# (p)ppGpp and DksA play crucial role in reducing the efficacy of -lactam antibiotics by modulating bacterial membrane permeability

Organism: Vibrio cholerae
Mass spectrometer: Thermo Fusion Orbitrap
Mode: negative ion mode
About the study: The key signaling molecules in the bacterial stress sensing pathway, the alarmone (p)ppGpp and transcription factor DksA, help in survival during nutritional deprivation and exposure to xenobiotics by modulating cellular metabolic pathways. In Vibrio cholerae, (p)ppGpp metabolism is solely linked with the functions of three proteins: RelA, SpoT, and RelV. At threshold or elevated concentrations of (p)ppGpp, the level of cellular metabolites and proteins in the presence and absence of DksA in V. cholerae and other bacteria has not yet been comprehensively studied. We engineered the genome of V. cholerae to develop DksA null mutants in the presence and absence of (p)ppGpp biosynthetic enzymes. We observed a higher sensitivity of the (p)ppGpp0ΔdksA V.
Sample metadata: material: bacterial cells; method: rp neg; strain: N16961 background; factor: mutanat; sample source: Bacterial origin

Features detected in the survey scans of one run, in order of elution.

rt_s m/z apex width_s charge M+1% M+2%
661 291.848 3.2e4 5 - - -
661 956.664 1.8e4 7 1 76 -
661 378.157 1.3e4 9 - - -
661 295.001 4.4e3 11 - - -
663 77.140 2.4e4 9 - - -
666 573.332 2.0e4 9 - - -
666 725.472 1.2e4 25 - - -
666 369.301 9.8e3 21 - - -
666 437.283 4.8e3 11 - - -
666 183.007 4.1e3 7 - - -
668 323.629 2.8e4 12 - - -
668 326.751 2.8e4 12 - - -
668 988.669 2.2e4 11 1 66 -
668 798.452 1.2e4 28 - - -
668 986.653 7.4e3 11 - - -
670 337.184 3.5e4 28 - - -
670 385.010 1.0e4 52 - - -
670 146.987 6.2e3 18 - - -
672 666.060 2.6e4 11 1 50 -
672 700.492 1.2e4 60 - - -
672 92.008 8.4e3 44 - - -
672 785.515 7.3e3 18 - - -
672 306.983 6.5e3 25 - - -
673 461.159 2.3e4 16 - - -
673 337.275 1.7e4 9 - - -
673 410.162 1.5e4 12 - - -
673 383.143 9.5e3 11 - - -
673 343.000 8.5e3 18 - - -
673 470.989 7.5e3 34 - - -
673 361.010 6.5e3 30 - - -
673 103.003 6.5e3 21 - - -
673 463.022 5.6e3 16 - - -
673 360.991 5.5e3 12 - - -
673 406.995 5.3e3 27 - - -
675 759.499 1.4e4 21 - - -
675 300.992 1.2e4 100 - - -
675 336.993 1.1e4 108 - - -
675 350.989 9.2e3 101 - - -
675 173.082 7.0e3 50 - - -
675 479.014 6.1e3 19 - - -
675 205.029 5.7e3 12 - - -
675 92.996 5.0e3 11 - - -
677 435.211 1.4e4 11 - - -
677 644.438 1.4e4 43 - - -
677 387.026 1.4e4 48 - - -
677 377.273 1.2e4 44 - - -
677 131.035 1.1e4 43 - - -
677 555.007 1.0e4 46 - - -
677 418.996 9.3e3 50 - - -
677 272.981 9.0e3 68 - - -
677 354.984 8.8e3 43 - - -
677 173.003 8.5e3 35 - - -
677 136.892 7.7e3 55 - - -
677 287.012 7.4e3 39 - - -
677 572.998 7.0e3 41 - - -
677 207.103 6.5e3 18 - - -
677 437.004 6.3e3 14 - - -
677 143.071 6.1e3 43 - - -
677 285.017 5.7e3 16 - - -
677 90.028 5.4e3 19 - - -
679 487.020 1.5e4 48 - - -
679 469.029 1.3e4 48 - - -
679 338.989 1.2e4 91 - - -
679 337.009 9.6e3 50 - - -
679 451.039 9.6e3 46 - - -
679 206.989 8.8e3 96 - - -
679 233.004 8.3e3 100 - - -
679 669.017 7.7e3 34 - - -
679 415.001 7.6e3 28 - - -
679 319.039 7.6e3 35 - - -
679 565.011 7.0e3 34 - - -
679 579.027 6.8e3 16 - - -
679 529.011 6.0e3 11 - - -
679 433.048 5.8e3 20 - - -
679 380.999 5.4e3 23 - - -
680 758.496 3.4e4 21 - - -
680 676.456 2.7e4 12 1 51 -
680 408.992 1.8e4 53 - - -
680 305.023 1.6e4 64 - - -
680 255.026 1.5e4 43 - - -
680 320.998 1.4e4 50 - - -
680 218.989 1.2e4 28 - - -
680 271.001 1.1e4 52 - - -
680 483.009 1.0e4 46 - - -
680 823.455 1.0e4 28 - - -
680 458.989 9.4e3 46 - - -
680 759.443 9.0e3 27 - - -
680 651.026 8.8e3 37 - - -
680 252.991 8.2e3 41 - - -
680 499.020 8.1e3 43 - - -
680 333.018 8.1e3 80 - - -
680 549.017 7.4e3 51 - - -
680 499.003 6.3e3 36 - - -
680 481.012 6.1e3 51 - - -
680 577.012 5.7e3 18 - - -
680 195.005 5.5e3 64 - - -
680 483.045 5.5e3 21 - - -
682 702.434 2.2e4 16 1 35 -
682 777.596 2.1e4 39 - - -
682 796.512 1.8e4 25 1 55 -
682 223.020 1.7e4 89 - - -
682 733.503 1.5e4 39 - - -
682 657.450 1.3e4 21 - - -
682 162.999 1.3e4 62 - - -
682 467.014 1.1e4 46 - - -
682 505.333 1.0e4 18 - - -
682 382.995 8.9e3 82 - - -
682 432.992 8.2e3 27 - - -
682 269.006 8.0e3 76 - - -
682 469.010 7.9e3 12 - - -
682 605.004 7.8e3 57 - - -
682 513.018 7.4e3 25 - - -
682 339.008 7.3e3 30 - - -
682 205.009 7.2e3 39 - - -
682 421.011 7.1e3 16 - - -
682 274.996 7.0e3 53 - - -
682 397.011 6.8e3 25 - - -
682 396.991 6.8e3 12 - - -
682 613.012 6.8e3 12 - - -
682 426.983 6.3e3 12 - - -
682 317.003 6.1e3 11 - - -
682 584.998 6.1e3 23 - - -
682 583.002 5.8e3 12 - - -
682 439.001 5.3e3 18 - - -
684 409.236 2.7e4 9 - - -
684 339.254 2.1e4 21 - - -
684 703.512 1.7e4 34 - - -
684 744.437 1.2e4 23 - - -
684 383.015 1.0e4 45 - - -
684 420.992 8.0e3 59 - - -
684 208.984 7.9e3 57 - - -
684 500.999 7.5e3 68 - - -
684 567.007 6.8e3 28 - - -
684 540.992 6.7e3 82 - - -
684 231.006 6.7e3 28 - - -
684 301.012 6.6e3 75 - - -
684 317.023 6.6e3 53 - - -
684 631.020 6.5e3 25 - - -
684 324.991 6.4e3 18 - - -
684 356.999 6.4e3 30 - - -
684 235.000 6.2e3 14 - - -
684 525.018 6.1e3 18 - - -
684 511.001 6.0e3 9 - - -
684 685.482 5.9e3 37 - - -
686 269.212 1.1e4 18 - - -
686 303.007 1.0e4 43 - - -
686 789.480 1.0e4 34 - - -
686 419.032 8.6e3 94 - - -
686 531.009 7.6e3 35 - - -
686 495.007 7.4e3 21 - - -
686 165.019 7.3e3 35 - - -
686 388.985 6.9e3 34 - - -
686 533.042 6.6e3 30 - - -
686 394.995 5.7e3 18 - - -
686 400.986 5.7e3 14 - - -
686 431.015 5.1e3 18 - - -
688 405.017 2.2e4 52 - - -
688 822.452 2.0e4 32 - - -
688 173.926 1.9e4 50 - - -
688 778.600 1.2e4 46 - - -
688 296.997 1.0e4 46 - - -
688 236.999 1.0e4 41 - - -
688 517.011 9.7e3 43 - - -
688 449.023 8.7e3 45 - - -
688 238.995 8.6e3 99 - - -
688 771.455 7.3e3 23 - - -
688 734.507 7.1e3 30 - - -
688 548.999 6.9e3 23 - - -
688 416.999 6.2e3 46 - - -
688 687.007 6.0e3 16 - - -
688 547.021 5.7e3 16 - - -
689 551.261 3.4e4 9 - - -
689 387.267 2.7e4 7 - - -
689 170.987 8.7e3 64 - - -
689 599.014 8.4e3 25 - - -
689 583.039 8.3e3 37 - - -
689 365.004 7.2e3 46 - - -
689 220.984 7.2e3 27 - - -
689 464.998 6.8e3 30 - - -
689 563.032 5.3e3 43 - - -
691 146.923 2.1e4 75 - - -
691 129.936 1.9e4 52 - - -
691 141.056 1.3e4 52 - - -
691 465.305 1.2e4 28 - - -
691 284.997 1.0e4 108 - - -
691 202.994 9.0e3 41 - - -
691 148.919 8.8e3 69 - - -
691 207.005 8.3e3 87 - - -
691 287.033 8.2e3 34 - - -
691 344.979 7.9e3 89 - - -
691 340.984 7.7e3 75 - - -
691 415.021 6.9e3 28 - - -
691 205.029 6.7e3 11 - - -
691 365.024 6.3e3 9 - - -
691 103.003 6.2e3 12 - - -
691 316.987 6.2e3 48 - - -
691 399.009 6.1e3 18 - - -
691 482.989 5.4e3 18 - - -
691 479.014 5.2e3 12 - - -
693 353.216 2.1e4 41 - - -
693 351.009 1.4e4 71 - - -
693 200.998 1.1e4 59 - - -
693 232.932 1.1e4 53 - - -
693 659.467 1.1e4 41 - - -
693 623.537 1.1e4 23 - - -
693 389.005 7.1e3 57 - - -
693 705.472 6.8e3 25 - - -
693 505.333 5.4e3 12 - - -
695 250.995 1.4e4 57 - - -
695 756.479 1.1e4 34 - - -
695 268.986 1.1e4 55 - - -
695 272.997 9.9e3 52 - - -
695 387.115 9.1e3 78 - - -
695 159.066 7.6e3 83 - - -
695 447.028 7.2e3 44 - - -
695 786.403 6.9e3 23 - - -
695 137.035 6.5e3 28 - - -
696 391.001 2.9e4 55 - - -
696 440.151 2.5e4 7 - - -
696 134.894 2.3e4 75 - - -
696 303.200 2.1e4 14 - - -
696 337.029 1.6e4 87 - - -
696 294.982 1.5e4 59 - - -
696 369.000 1.4e4 48 - - -
696 744.482 1.4e4 16 - - -
696 139.076 1.4e4 50 - - -
696 218.988 1.3e4 18 - - -
696 435.252 1.2e4 14 - - -
696 319.003 1.1e4 43 - - -
696 369.035 1.1e4 45 - - -
696 230.986 9.5e3 53 - - -
696 204.993 8.0e3 91 - - -
696 449.006 7.8e3 37 - - -
696 331.002 7.7e3 25 - - -
696 183.007 7.6e3 12 - - -
696 152.997 7.6e3 87 - - -
696 502.995 6.9e3 30 - - -
696 248.922 6.2e3 30 - - -
696 204.989 6.0e3 43 - - -
696 804.465 5.9e3 13 - - -
696 497.005 5.6e3 32 - - -
698 373.010 3.5e4 52 - - -
698 128.035 2.3e4 170 - - -
698 98.939 2.2e4 57 - - -
698 159.007 1.7e4 57 - - -
698 382.146 1.5e4 9 - - -
698 228.991 1.4e4 53 - - -
698 245.002 1.3e4 57 - - -
698 775.551 1.2e4 41 - - -
698 702.473 1.1e4 9 - - -
698 283.001 1.1e4 52 - - -
698 401.006 1.0e4 68 - - -
698 391.226 9.5e3 29 - - -
698 433.012 9.5e3 43 - - -
698 253.011 9.3e3 44 - - -
698 133.008 9.2e3 48 - - -
698 397.159 9.0e3 14 - - -
698 288.992 7.9e3 101 - - -
698 289.008 7.7e3 64 - - -
698 242.986 5.1e3 14 - - -
700 449.219 2.6e4 11 - - -
700 117.919 2.2e4 57 - - -
700 367.231 1.9e4 16 - - -
700 564.394 1.8e4 7 - - -
700 796.437 1.8e4 16 - - -
700 192.989 1.6e4 101 - - -
700 475.175 1.5e4 18 - - -
700 133.923 1.5e4 57 - - -
700 191.014 1.3e4 52 - - -
700 222.984 1.3e4 57 - - -
700 254.990 1.2e4 55 - - -
700 224.996 1.0e4 53 - - -
700 318.982 9.4e3 68 - - -
700 466.209 9.0e3 7 - - -
700 465.018 8.4e3 45 - - -
700 211.000 7.9e3 50 - - -
700 348.993 7.6e3 37 - - -
700 224.999 7.2e3 32 - - -
700 267.006 7.1e3 37 - - -
700 99.009 5.4e3 14 - - -
702 731.506 2.9e4 18 - - -
702 192.929 2.5e4 80 - - -
702 157.012 2.2e4 87 - - -
702 813.490 2.1e4 43 1 52 -
702 321.220 1.9e4 7 - - -
702 744.557 1.7e4 29 - - -
702 365.141 1.4e4 52 - - -
702 761.498 1.3e4 30 - - -
702 424.178 1.3e4 21 - - -
702 127.001 9.6e3 103 - - -
702 315.007 9.4e3 48 - - -
702 150.999 9.4e3 68 - - -
702 145.923 9.3e3 53 - - -
702 718.420 9.1e3 18 - - -
702 745.441 8.8e3 14 - - -
702 501.036 8.3e3 46 - - -
702 227.011 7.8e3 57 - - -
702 713.438 7.3e3 18 - - -
704 114.934 2.6e4 59 - - -
704 773.534 2.3e4 43 1 42 -
704 855.462 1.8e4 36 1 56 -
704 850.483 1.3e4 37 - - -
704 155.010 1.3e4 92 - - -
704 286.996 1.2e4 57 - - -
704 790.419 1.2e4 18 - - -
704 469.158 1.2e4 20 - - -
704 212.979 1.1e4 34 - - -
704 723.457 9.1e3 12 - - -
704 735.482 8.7e3 32 - - -
704 447.144 7.7e3 27 - - -
704 533.005 7.7e3 39 - - -
704 130.929 7.6e3 64 - - -
704 468.993 7.5e3 36 - - -
704 128.997 7.5e3 80 - - -
704 299.919 7.1e3 20 - - -
704 215.033 5.2e3 13 - - -
705 760.522 1.9e4 43 - - -
705 577.276 1.7e4 7 - - -
705 102.932 1.3e4 52 - - -
705 845.471 1.1e4 13 - - -
705 917.433 1.0e4 13 - - -
705 190.994 9.9e3 103 - - -
705 386.990 9.7e3 50 - - -
705 174.999 8.2e3 94 - - -
705 229.108 6.5e3 46 - - -
707 128.950 2.4e4 57 - - -
707 162.982 2.0e4 59 - - -
707 82.954 1.8e4 59 - - -
707 797.438 1.6e4 37 - - -
707 304.987 1.1e4 100 - - -
707 218.989 1.1e4 20 - - -
707 272.959 1.1e4 21 - - -
707 410.162 9.0e3 18 - - -
707 142.992 8.1e3 57 - - -
707 150.947 7.9e3 46 - - -
709 148.950 2.1e4 41 - - -
709 168.989 1.9e4 57 - - -
709 170.871 1.4e4 23 - - -
709 912.454 1.3e4 13 - - -
709 118.992 1.3e4 34 - - -
709 212.996 1.3e4 57 - - -
709 777.504 1.3e4 18 - - -
709 322.887 1.1e4 25 - - -
709 816.435 1.1e4 34 - - -
709 227.967 1.0e4 48 - - -
709 493.245 9.7e3 9 - - -
709 777.447 9.2e3 29 - - -
709 243.890 7.3e3 9 - - -
711 176.826 2.6e4 9 - - -
711 849.445 2.3e4 18 1 47 -
711 844.467 2.1e4 14 - - -
711 424.912 2.0e4 34 - - -
711 418.895 1.3e4 14 - - -
711 201.889 1.0e4 18 - - -
711 813.469 1.0e4 20 - - -
711 126.881 8.7e3 16 - - -
711 279.867 8.7e3 20 - - -
711 900.507 8.2e3 30 - - -
711 328.890 7.9e3 30 - - -
711 103.003 5.3e3 11 - - -
713 356.924 3.4e4 25 - - -
713 434.872 3.2e4 14 - - -
713 164.836 1.7e4 18 - - -
713 233.861 1.7e4 18 - - -
713 486.882 1.6e4 16 - - -
713 441.127 1.5e4 16 - - -
713 554.870 1.4e4 20 - - -
713 455.142 1.3e4 14 - - -
713 308.907 1.3e4 16 - - -
713 396.147 1.2e4 23 - - -
713 509.114 8.4e3 13 - - -
713 464.856 7.3e3 30 - - -
714 430.860 3.1e4 18 - - -
714 873.491 2.6e4 29 1 44 -
714 362.873 2.4e4 16 - - -
714 871.475 2.0e4 30 1 53 -
714 218.982 1.9e4 27 - - -
714 498.848 1.8e4 25 - - -
714 296.883 1.6e4 16 - - -
714 519.850 1.6e4 16 - - -
714 560.818 1.2e4 12 - - -
714 207.837 1.2e4 20 - - -
714 632.818 1.2e4 12 - - -
714 163.897 1.0e4 34 - - -
714 628.806 9.3e3 20 - - -
714 373.914 9.1e3 21 - - -
714 492.831 8.7e3 9 - - -
714 154.898 8.5e3 23 - - -
714 655.825 8.5e3 11 - - -
714 700.805 8.5e3 12 - - -
714 451.862 8.4e3 12 - - -
714 320.887 8.3e3 41 - - -
714 798.442 8.2e3 18 - - -
714 586.821 7.5e3 16 - - -
714 390.874 7.1e3 27 - - -
716 160.976 3.5e4 45 - - -
716 294.885 3.4e4 20 - - -
716 457.879 3.1e4 23 - - -
716 138.869 3.0e4 16 - - -
716 638.835 2.8e4 20 - - -
